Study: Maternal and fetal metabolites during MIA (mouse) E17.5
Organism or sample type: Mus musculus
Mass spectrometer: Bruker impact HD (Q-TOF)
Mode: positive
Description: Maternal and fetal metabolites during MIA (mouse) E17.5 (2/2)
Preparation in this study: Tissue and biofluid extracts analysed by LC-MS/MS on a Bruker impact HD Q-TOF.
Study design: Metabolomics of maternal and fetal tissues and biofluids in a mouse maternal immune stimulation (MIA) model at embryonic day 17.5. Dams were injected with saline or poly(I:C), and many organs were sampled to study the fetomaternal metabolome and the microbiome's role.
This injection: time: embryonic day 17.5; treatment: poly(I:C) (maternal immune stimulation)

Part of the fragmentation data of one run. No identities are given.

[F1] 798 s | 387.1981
ms2 <- data.frame(mz = c(112.9534, 157.1526, 162.0490, 184.8896, 190.9000, 190.9892, 218.8242, 275.1256, 283.1572, 286.7419, 292.2320, 302.9658, 316.9573, 317.9082, 339.3490, 353.2894, 354.7947, 363.8280, 381.8318, 385.2596, 385.2951, 387.1992),
  h = c(5, 6, 5, 4, 3, 5, 4, 3, 3, 3, 5, 5, 5, 4, 6, 3, 3, 11, 4, 31, 24, 100))

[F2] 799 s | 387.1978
ms2 <- data.frame(mz = c(80.9484, 159.1181, 187.1689, 189.0583, 238.8614, 248.1044, 283.1427, 294.1785, 321.9583, 324.9274, 331.0681, 339.3352, 341.1964, 342.7844, 348.9908, 379.8295, 380.2006, 384.9941, 385.2050, 385.2584, 385.2982, 387.1951),
  h = c(13, 9, 14, 7, 7, 7, 8, 10, 5, 10, 4, 6, 20, 15, 7, 7, 4, 5, 9, 64, 35, 100))

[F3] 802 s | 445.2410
ms2 <- data.frame(mz = c(80.9477, 140.9586, 150.0505, 158.9632, 185.8862, 208.9687, 217.0145, 217.9180, 227.8693, 246.9309, 315.9613, 316.9901, 357.1919, 370.2331, 399.2472, 405.0933, 422.9566, 425.2228, 435.3403, 443.2603, 443.3361, 445.2390),
  h = c(6, 5, 5, 5, 6, 5, 7, 6, 6, 5, 8, 6, 7, 9, 5, 5, 5, 5, 9, 7, 39, 100))

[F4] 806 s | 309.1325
ms2 <- data.frame(mz = c(82.9447, 90.9731, 137.0968, 161.1290, 181.9666, 184.9817, 190.8702, 192.9692, 195.0896, 227.9741, 235.0872, 235.9605, 249.1045, 249.1465, 256.8625, 267.0906, 270.2774, 286.0099, 290.1717, 307.1879, 309.1313),
  h = c(7, 12, 7, 8, 4, 9, 9, 8, 8, 11, 9, 7, 7, 9, 4, 8, 4, 6, 10, 6, 100))

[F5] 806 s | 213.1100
ms2 <- data.frame(mz = c(84.0809, 114.0556, 130.0691, 130.0836, 133.9257, 135.9739, 167.0385, 213.1096),
  h = c(10, 10, 4, 8, 7, 7, 10, 100))

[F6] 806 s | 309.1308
ms2 <- data.frame(mz = c(80.9473, 82.9442, 99.0421, 138.9082, 140.0630, 140.9046, 140.9594, 141.0926, 158.8681, 182.8871, 185.8335, 229.1211, 230.8703, 249.1415, 251.0240, 257.9195, 270.2822, 286.0137, 307.2233, 309.1300),
  h = c(20, 13, 9, 7, 8, 10, 11, 11, 12, 6, 8, 6, 8, 9, 12, 7, 15, 10, 10, 100))

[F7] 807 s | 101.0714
ms2 <- data.frame(mz = c(100.0778, 100.4887, 100.6896, 101.0715, 101.1094),
  h = c(7, 8, 7, 100, 4))

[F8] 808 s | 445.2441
ms2 <- data.frame(mz = c(107.9675, 163.9095, 168.0758, 173.0142, 187.1163, 216.9150, 238.8666, 268.0959, 272.8293, 275.0439, 313.1452, 322.9920, 378.9811, 396.2677, 399.2429, 400.2391, 400.9826, 402.2098, 413.8364, 443.3314, 443.4284, 445.2391),
  h = c(7, 5, 6, 5, 5, 5, 6, 7, 4, 6, 4, 5, 4, 5, 14, 7, 4, 5, 4, 14, 4, 100))

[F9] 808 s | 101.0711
ms2 <- data.frame(mz = c(100.1149, 101.0720),
  h = c(9, 100))

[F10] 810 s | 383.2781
ms2 <- data.frame(mz = c(80.9490, 125.0867, 201.1215, 214.1727, 215.0394, 216.9238, 218.9732, 233.1932, 253.9088, 281.1191, 324.9732, 328.9838, 337.8590, 338.3539, 340.3057, 340.9571, 341.1911, 346.7826, 353.1913, 361.2791, 381.2594, 383.2773),
  h = c(16, 9, 12, 7, 8, 8, 8, 8, 9, 11, 6, 5, 10, 20, 10, 7, 21, 7, 13, 8, 9, 100))

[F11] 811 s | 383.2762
ms2 <- data.frame(mz = c(80.9479, 85.1071, 123.1162, 128.9636, 135.0026, 147.1152, 165.1638, 199.9937, 212.0513, 216.0571, 216.9185, 234.9025, 243.2170, 255.1355, 287.1414, 301.9053, 324.1784, 338.3357, 353.2324, 381.1933, 381.2611, 383.2719),
  h = c(9, 15, 9, 10, 8, 10, 12, 16, 8, 10, 11, 10, 10, 11, 7, 9, 10, 31, 9, 10, 8, 100))

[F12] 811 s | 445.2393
ms2 <- data.frame(mz = c(107.9636, 135.9678, 149.0007, 161.1342, 223.0936, 231.1364, 248.2070, 269.0627, 278.8905, 311.8233, 362.7294, 363.1545, 371.2343, 386.2572, 399.2280, 401.0007, 442.3442, 442.7233, 443.0170, 443.1889, 443.3367, 445.2382),
  h = c(8, 3, 3, 4, 3, 4, 4, 2, 5, 4, 4, 3, 4, 4, 7, 2, 5, 5, 9, 3, 29, 100))

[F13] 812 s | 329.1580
ms2 <- data.frame(mz = c(90.9762, 121.0953, 137.0944, 149.0621, 162.9025, 184.8928, 191.9007, 203.1833, 232.8611, 237.9642, 239.2452, 240.2339, 247.8907, 263.8955, 281.9007, 283.1530, 284.8100, 304.8580, 304.9145, 327.2227, 327.2685, 329.1538),
  h = c(8, 10, 7, 10, 7, 8, 11, 8, 9, 7, 12, 7, 9, 33, 39, 21, 11, 9, 10, 20, 11, 100))

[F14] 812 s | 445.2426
ms2 <- data.frame(mz = c(135.0050, 177.0350, 206.9000, 220.9773, 223.8262, 226.9545, 244.8389, 277.8493, 333.8145, 340.1978, 371.1888, 379.8091, 389.3475, 399.2311, 428.3637, 429.1995, 440.8259, 443.2080, 443.2540, 443.3026, 443.3355, 445.2423),
  h = c(5, 5, 4, 3, 5, 3, 3, 3, 4, 4, 4, 3, 4, 12, 5, 3, 4, 4, 6, 6, 21, 100))

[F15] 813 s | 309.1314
ms2 <- data.frame(mz = c(82.9437, 107.0876, 113.0959, 127.0021, 140.0703, 140.9027, 181.9272, 202.9004, 224.9812, 248.1315, 258.9788, 266.9049, 270.2862, 295.2267, 307.1593, 307.2153, 309.1314),
  h = c(5, 6, 7, 4, 10, 4, 6, 4, 6, 4, 7, 5, 18, 6, 12, 6, 100))

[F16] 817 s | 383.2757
ms2 <- data.frame(mz = c(95.0113, 97.1040, 146.0876, 199.9229, 230.0853, 249.8961, 251.7814, 269.8593, 285.1340, 293.1324, 296.1819, 311.8174, 336.8502, 338.3452, 338.7594, 339.3511, 341.1864, 367.2513, 377.2110, 381.3834, 383.2738),
  h = c(9, 9, 10, 12, 6, 12, 10, 6, 9, 7, 10, 7, 7, 8, 5, 9, 7, 9, 6, 7, 100))

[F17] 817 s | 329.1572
ms2 <- data.frame(mz = c(80.9495, 90.9757, 122.9670, 135.0033, 158.9641, 191.9237, 230.8856, 232.8737, 242.0247, 244.0273, 245.8713, 247.0968, 253.8296, 253.9056, 263.8928, 265.8723, 282.0046, 287.9066, 288.8841, 295.2371, 313.2662, 329.1557),
  h = c(6, 8, 7, 7, 8, 6, 7, 5, 6, 6, 5, 6, 6, 14, 8, 5, 5, 6, 6, 7, 6, 100))

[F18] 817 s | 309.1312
ms2 <- data.frame(mz = c(80.9485, 82.9450, 87.0424, 90.9791, 115.1139, 119.0118, 138.9049, 140.9017, 140.9669, 160.0329, 217.0636, 226.9385, 270.2719, 284.7748, 288.8521, 307.1637, 307.2549, 309.1326),
  h = c(11, 19, 18, 7, 6, 9, 8, 7, 10, 11, 9, 9, 7, 4, 9, 12, 9, 100))

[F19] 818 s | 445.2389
ms2 <- data.frame(mz = c(80.9452, 158.9706, 184.8958, 216.9316, 226.9505, 271.0834, 278.2500, 280.9949, 284.8146, 296.7875, 306.9428, 317.1186, 349.1374, 379.8744, 385.2652, 399.2288, 400.2520, 407.3265, 424.3095, 443.1933, 443.3341, 445.2416),
  h = c(7, 4, 4, 6, 4, 3, 3, 5, 3, 3, 4, 3, 3, 4, 6, 9, 11, 5, 5, 4, 34, 100))

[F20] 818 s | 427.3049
ms2 <- data.frame(mz = c(90.9760, 98.0831, 100.1101, 121.0279, 195.1172, 206.8926, 217.0303, 229.2316, 266.9191, 269.0022, 307.1138, 321.2485, 362.7864, 381.9767, 384.7306, 384.9570, 390.2343, 424.4549, 425.2604, 425.3594, 425.4548, 427.3051),
  h = c(8, 5, 3, 5, 4, 4, 5, 4, 3, 7, 4, 5, 4, 4, 4, 4, 5, 16, 8, 6, 30, 100))

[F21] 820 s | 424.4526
ms2 <- data.frame(mz = c(90.9783, 108.9858, 161.0809, 184.8867, 192.0970, 200.1993, 203.0454, 228.2365, 242.2474, 252.8724, 254.9796, 256.0453, 256.2639, 258.8893, 287.1639, 337.2341, 354.8602, 360.1272, 386.2663, 401.2430, 422.4374, 424.4525),
  h = c(2, 2, 2, 3, 2, 3, 2, 3, 3, 2, 2, 2, 2, 2, 2, 2, 2, 2, 2, 2, 3, 100))

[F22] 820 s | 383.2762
ms2 <- data.frame(mz = c(87.0426, 115.9665, 132.9856, 185.8917, 208.2269, 216.9248, 219.0034, 246.7249, 248.2462, 254.2598, 315.2046, 317.1641, 338.3330, 338.9606, 341.1269, 341.1949, 353.1658, 363.7583, 381.1342, 381.1906, 381.3293, 383.2744),
  h = c(13, 11, 11, 12, 27, 8, 11, 13, 8, 8, 7, 10, 31, 12, 11, 14, 7, 9, 19, 8, 8, 100))

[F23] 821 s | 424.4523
ms2 <- data.frame(mz = c(80.9467, 90.9776, 139.9827, 172.1668, 179.0006, 179.1427, 183.1311, 190.9016, 200.1938, 228.2347, 229.2233, 256.2624, 258.8804, 273.0163, 277.1338, 302.9763, 323.0833, 333.9367, 357.9700, 403.1697, 422.3365, 424.4501),
  h = c(1, 1, 1, 1, 1, 1, 1, 2, 4, 2, 1, 2, 1, 1, 1, 1, 1, 2, 2, 1, 2, 100))

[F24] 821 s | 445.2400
ms2 <- data.frame(mz = c(85.0675, 90.9712, 107.9084, 107.9655, 151.0718, 179.1462, 206.8905, 241.1526, 310.0258, 312.1708, 312.8713, 321.1714, 342.9251, 382.8152, 399.2366, 400.2455, 401.2660, 404.0903, 404.9751, 426.2831, 443.3277, 445.2431),
  h = c(6, 3, 7, 9, 5, 4, 4, 5, 4, 3, 5, 4, 5, 6, 6, 3, 4, 5, 8, 4, 19, 100))

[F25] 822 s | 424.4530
ms2 <- data.frame(mz = c(80.9480, 83.9669, 86.1110, 89.0524, 136.1165, 144.1165, 152.1371, 160.0316, 172.1696, 197.0846, 200.2003, 201.2033, 228.2325, 256.2652, 299.2124, 315.8128, 322.1458, 363.3200, 383.2343, 403.9597, 404.9909, 424.4523),
  h = c(1, 1, 1, 1, 1, 1, 1, 1, 1, 1, 4, 1, 1, 1, 1, 2, 1, 1, 1, 1, 1, 100))

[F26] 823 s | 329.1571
ms2 <- data.frame(mz = c(90.9775, 159.9721, 180.1092, 190.8971, 239.2355, 245.8804, 258.0680, 258.8921, 262.9102, 263.8813, 264.8911, 265.8876, 281.9040, 282.2852, 282.9126, 283.1402, 284.8050, 285.1457, 286.9862, 327.1443, 327.2191, 329.1591),
  h = c(15, 7, 8, 7, 7, 7, 8, 7, 13, 8, 9, 7, 16, 10, 12, 7, 7, 8, 9, 14, 19, 100))

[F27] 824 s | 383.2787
ms2 <- data.frame(mz = c(80.9444, 96.9220, 145.0892, 174.0568, 184.8878, 216.9201, 243.1074, 273.1220, 285.9430, 301.2091, 309.1375, 313.1857, 340.8359, 341.1834, 342.7809, 343.1960, 346.1651, 356.8741, 363.0198, 381.1828, 381.3859, 383.2770),
  h = c(7, 8, 8, 6, 8, 6, 7, 8, 8, 8, 6, 7, 9, 8, 7, 8, 11, 7, 7, 8, 7, 100))

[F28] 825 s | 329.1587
ms2 <- data.frame(mz = c(80.9489, 119.9649, 131.0452, 135.0874, 158.9650, 191.0527, 212.8772, 221.1097, 234.8606, 240.8677, 254.8642, 262.8920, 271.1013, 280.9056, 281.0564, 281.8876, 282.2785, 283.1565, 286.9906, 302.8430, 309.7093, 329.1599),
  h = c(7, 7, 7, 6, 19, 6, 8, 7, 5, 6, 6, 7, 7, 12, 7, 10, 7, 14, 10, 10, 8, 100))

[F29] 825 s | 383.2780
ms2 <- data.frame(mz = c(135.1161, 158.9649, 160.1176, 177.0659, 181.9778, 213.0342, 219.0634, 275.9191, 281.8798, 298.9218, 309.1349, 310.8829, 316.9792, 320.9120, 327.1783, 338.3321, 341.1910, 343.2209, 353.1925, 365.3232, 381.3694, 383.2732),
  h = c(6, 6, 5, 5, 7, 7, 6, 6, 7, 7, 8, 6, 7, 7, 5, 15, 5, 8, 6, 7, 5, 100))

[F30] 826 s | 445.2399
ms2 <- data.frame(mz = c(80.9426, 82.9454, 90.9768, 107.9680, 138.9823, 148.0481, 216.9212, 218.9102, 241.1050, 273.1423, 306.1593, 341.1621, 341.1849, 342.7730, 388.2867, 391.1713, 399.2403, 400.2373, 425.7876, 443.3050, 443.3493, 445.2415),
  h = c(6, 8, 6, 5, 5, 6, 11, 5, 5, 6, 5, 6, 9, 6, 6, 6, 11, 8, 6, 15, 18, 100))

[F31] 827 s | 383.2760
ms2 <- data.frame(mz = c(103.0365, 111.0802, 140.9712, 151.1374, 173.0503, 184.8894, 210.1225, 216.9251, 216.9695, 221.1892, 226.1416, 226.9952, 259.0634, 267.0001, 277.3391, 283.1508, 323.1481, 347.1692, 364.9850, 381.2043, 381.2598, 383.2781),
  h = c(6, 7, 6, 5, 7, 5, 6, 17, 6, 5, 5, 6, 5, 4, 8, 6, 5, 5, 5, 5, 5, 100))

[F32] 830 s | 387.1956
ms2 <- data.frame(mz = c(90.9784, 127.9768, 147.0012, 166.0849, 186.0238, 216.9234, 218.9257, 236.8694, 271.1364, 300.7964, 316.8709, 325.1279, 341.1915, 342.1610, 342.1919, 369.2524, 369.2932, 381.9454, 385.1818, 385.2591, 385.2973, 387.1994),
  h = c(5, 5, 6, 7, 6, 5, 14, 8, 7, 4, 4, 7, 5, 7, 6, 7, 6, 5, 10, 57, 13, 100))

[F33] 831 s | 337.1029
ms2 <- data.frame(mz = c(95.0877, 118.9515, 135.9527, 165.9257, 185.0252, 190.8996, 208.8984, 239.0639, 299.1226, 300.1216, 318.0692, 319.2871, 321.3191, 324.7629, 334.9928, 337.1049),
  h = c(9, 9, 10, 6, 8, 7, 15, 7, 11, 9, 16, 6, 11, 12, 9, 100))

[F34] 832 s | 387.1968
ms2 <- data.frame(mz = c(80.9506, 90.9774, 115.9659, 148.9330, 188.9404, 205.1244, 217.9335, 218.9191, 252.8725, 254.9813, 273.1181, 283.1419, 284.8092, 297.8355, 312.3619, 325.2006, 331.2996, 341.1858, 343.2239, 369.0988, 385.2580, 385.3001),
  h = c(32, 27, 18, 15, 12, 13, 20, 10, 10, 11, 13, 11, 9, 15, 20, 9, 17, 17, 13, 13, 100, 22))

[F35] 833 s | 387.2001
ms2 <- data.frame(mz = c(80.9434, 82.9489, 141.1717, 184.8888, 185.8909, 216.9221, 222.9605, 237.1506, 260.9775, 270.9760, 320.9333, 340.8043, 341.1894, 342.1931, 354.8558, 363.1787, 377.7513, 385.1968, 385.2560, 385.2875, 385.4428, 387.2003),
  h = c(19, 9, 4, 13, 6, 14, 5, 9, 5, 5, 5, 4, 12, 4, 5, 4, 6, 5, 32, 14, 5, 100))

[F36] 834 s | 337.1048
ms2 <- data.frame(mz = c(132.9875, 177.0389, 186.9834, 190.9035, 201.1611, 216.9221, 225.0933, 250.1228, 294.2303, 303.0824, 329.9576, 335.2313, 337.1051),
  h = c(7, 10, 8, 7, 9, 8, 5, 7, 9, 8, 6, 16, 100))

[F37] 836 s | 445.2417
ms2 <- data.frame(mz = c(107.9671, 140.9607, 158.9788, 185.8858, 190.0976, 248.0186, 273.1014, 274.8815, 278.0430, 278.8181, 280.9196, 280.9864, 307.8621, 373.0887, 374.9677, 390.3177, 399.2349, 427.3613, 443.2880, 443.3369, 443.4449, 445.2400),
  h = c(13, 6, 8, 9, 8, 6, 9, 7, 6, 7, 8, 9, 7, 8, 5, 8, 22, 15, 11, 34, 6, 100))

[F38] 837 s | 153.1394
ms2 <- data.frame(mz = c(115.9684, 153.1386),
  h = c(7, 100))

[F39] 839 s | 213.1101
ms2 <- data.frame(mz = c(110.0587, 130.0859, 157.0678, 170.1895, 195.1361, 213.1115),
  h = c(6, 25, 7, 5, 5, 100))

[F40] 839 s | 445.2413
ms2 <- data.frame(mz = c(80.9495, 107.9663, 158.9609, 190.9712, 204.9742, 212.9717, 220.8860, 275.0727, 276.8077, 338.9936, 341.2082, 352.9931, 394.9244, 399.0436, 399.2341, 400.2155, 427.3610, 432.1341, 443.2813, 443.3285, 443.4264, 445.2419),
  h = c(10, 6, 3, 3, 3, 4, 3, 5, 3, 3, 4, 4, 4, 3, 17, 4, 5, 3, 5, 9, 3, 100))

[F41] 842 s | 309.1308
ms2 <- data.frame(mz = c(80.9482, 82.9398, 90.9584, 90.9739, 100.9573, 107.9548, 124.1250, 161.1044, 192.9578, 214.0185, 221.9806, 243.8935, 247.0757, 269.0016, 269.1652, 288.8462, 297.1292, 307.1475, 309.1334),
  h = c(21, 11, 9, 6, 10, 9, 10, 8, 5, 8, 14, 6, 8, 5, 5, 8, 14, 9, 100))

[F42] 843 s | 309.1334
ms2 <- data.frame(mz = c(80.9479, 82.9439, 140.9073, 178.0780, 224.0972, 249.2571, 264.2312, 289.2662, 291.0774, 305.2469, 307.1571, 307.1949, 307.2319, 309.1314),
  h = c(9, 20, 24, 14, 7, 9, 12, 7, 7, 6, 6, 14, 17, 100))

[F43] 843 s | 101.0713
ms2 <- data.frame(mz = c(100.0771, 100.5097, 101.0720),
  h = c(5, 7, 100))

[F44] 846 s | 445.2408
ms2 <- data.frame(mz = c(80.9481, 90.9762, 148.9410, 149.9105, 192.8971, 208.8887, 216.9274, 226.9496, 306.8821, 306.9612, 327.9599, 340.9899, 353.2134, 378.0113, 385.3394, 398.7988, 399.2325, 425.3321, 435.6735, 443.2963, 443.3347, 445.2403),
  h = c(9, 15, 4, 3, 6, 5, 3, 4, 3, 3, 2, 4, 4, 3, 5, 4, 9, 2, 4, 7, 19, 100))

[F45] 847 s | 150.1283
ms2 <- data.frame(mz = c(82.9447, 91.0541, 150.1309),
  h = c(7, 19, 100))

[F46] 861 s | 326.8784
ms2 <- data.frame(mz = c(85.0663, 87.0447, 90.9765, 115.0558, 132.0152, 158.9655, 190.9668, 194.8713, 228.8967, 233.9044, 234.9126, 239.2368, 253.8989, 256.8933, 261.8980, 278.8506, 279.9057, 281.8907, 283.1618, 284.9133, 310.2813, 325.1801),
  h = c(27, 29, 30, 22, 30, 100, 33, 25, 21, 23, 22, 25, 23, 70, 27, 23, 53, 21, 26, 59, 27, 23))

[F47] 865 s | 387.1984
ms2 <- data.frame(mz = c(80.9379, 90.9769, 161.0158, 178.9905, 192.8994, 216.8916, 216.9220, 218.9182, 249.0468, 260.7825, 260.9435, 318.1568, 323.9944, 339.3339, 341.1891, 342.2227, 360.4262, 371.2851, 385.2070, 385.2544, 385.2902, 387.1987),
  h = c(5, 6, 5, 3, 5, 7, 11, 7, 6, 4, 10, 5, 5, 5, 9, 9, 6, 6, 7, 64, 24, 100))

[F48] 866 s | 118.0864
ms2 <- data.frame(mz = c(114.9581, 118.0866),
  h = c(7, 100))

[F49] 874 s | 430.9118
ms2 <- data.frame(mz = c(80.9487, 90.9782, 101.0687, 158.9368, 158.9628, 179.0146, 226.9513, 227.9593, 236.2031, 242.8047, 250.8757, 252.8430, 306.9050, 322.9907, 362.9233, 368.9015, 408.8669, 411.9480, 428.3137, 429.2827, 429.3399, 430.9090),
  h = c(4, 47, 5, 6, 21, 6, 100, 7, 5, 6, 5, 5, 5, 4, 21, 5, 7, 5, 15, 21, 5, 5))

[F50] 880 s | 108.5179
ms2 <- data.frame(mz = c(79.9424, 85.9458, 89.0107, 89.9965, 96.0117, 97.0101, 97.9513, 98.0135, 100.0089, 104.9575, 106.0147, 106.9615, 107.0163),
  h = c(8, 5, 6, 8, 9, 43, 4, 100, 4, 6, 16, 7, 18))

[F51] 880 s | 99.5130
ms2 <- data.frame(mz = c(74.9382, 78.9962, 83.9982, 88.0045, 89.0034, 91.0081, 94.9441, 96.0138, 96.9622, 97.0103, 97.8742, 98.0075),
  h = c(6, 3, 3, 36, 9, 3, 2, 3, 4, 100, 3, 9))

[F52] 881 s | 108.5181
ms2 <- data.frame(mz = c(86.0087, 87.0054, 88.0042, 96.0101, 97.0095, 98.0145, 99.0139, 100.0140, 106.0137),
  h = c(13, 66, 8, 36, 28, 100, 26, 13, 16))

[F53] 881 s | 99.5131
ms2 <- data.frame(mz = c(79.0008, 87.0056, 88.0051, 92.9489, 96.0088, 97.0100, 98.0088),
  h = c(3, 15, 52, 7, 4, 100, 37))

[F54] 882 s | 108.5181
ms2 <- data.frame(mz = c(77.9931, 80.9242, 82.9966, 86.0093, 87.0052, 88.0085, 89.0081, 95.8819, 96.0089, 97.0090, 98.0136, 99.0096, 99.9461, 105.0080, 106.0164),
  h = c(9, 4, 6, 15, 93, 18, 7, 7, 100, 10, 55, 11, 4, 27, 22))

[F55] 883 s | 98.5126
ms2 <- data.frame(mz = c(78.0002, 79.0027, 87.0044, 87.1152, 88.0069, 90.0087, 90.9485, 95.0288, 96.0104, 97.0095),
  h = c(6, 7, 83, 6, 28, 7, 11, 6, 86, 100))

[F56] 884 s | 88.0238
ms2 <- data.frame(mz = c(78.0029, 86.0053),
  h = c(100, 51))

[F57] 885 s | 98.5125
ms2 <- data.frame(mz = c(77.9996, 86.0065, 87.0054, 88.0048, 88.0251, 90.9485, 95.0118, 96.0090, 97.0098),
  h = c(16, 11, 100, 11, 4, 5, 9, 73, 29))

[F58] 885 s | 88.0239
ms2 <- data.frame(mz = c(77.0014, 77.9994, 84.0155, 86.0089),
  h = c(27, 38, 33, 100))

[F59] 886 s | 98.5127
ms2 <- data.frame(mz = c(77.9986, 86.0056, 87.0051, 88.0044, 88.0231, 90.9357, 95.0118, 96.0099, 96.0524, 97.0076),
  h = c(6, 3, 97, 4, 6, 2, 6, 100, 2, 12))

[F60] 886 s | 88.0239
ms2 <- data.frame(mz = c(78.0004, 86.0076),
  h = c(28, 100))

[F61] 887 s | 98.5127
ms2 <- data.frame(mz = c(74.9385, 77.9997, 86.0074, 86.9654, 86.9833, 87.0055, 88.0055, 90.9481, 95.0115, 96.0106, 97.0097),
  h = c(2, 6, 4, 2, 2, 100, 2, 6, 4, 99, 9))

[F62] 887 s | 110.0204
ms2 <- data.frame(mz = c(77.9995, 86.0085, 87.0051, 90.9493, 95.0130, 96.0095, 97.0100, 98.0146, 99.0142, 99.9486, 105.0148, 106.0156, 108.0185, 110.0209),
  h = c(6, 2, 100, 3, 3, 57, 3, 7, 20, 5, 5, 4, 3, 7))

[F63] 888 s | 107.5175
ms2 <- data.frame(mz = c(86.0065, 87.0025, 87.0835, 89.9513, 90.9491, 94.0103, 95.0116, 96.0095, 97.8724, 99.0123, 105.0315),
  h = c(100, 12, 13, 14, 13, 13, 82, 50, 14, 16, 15))
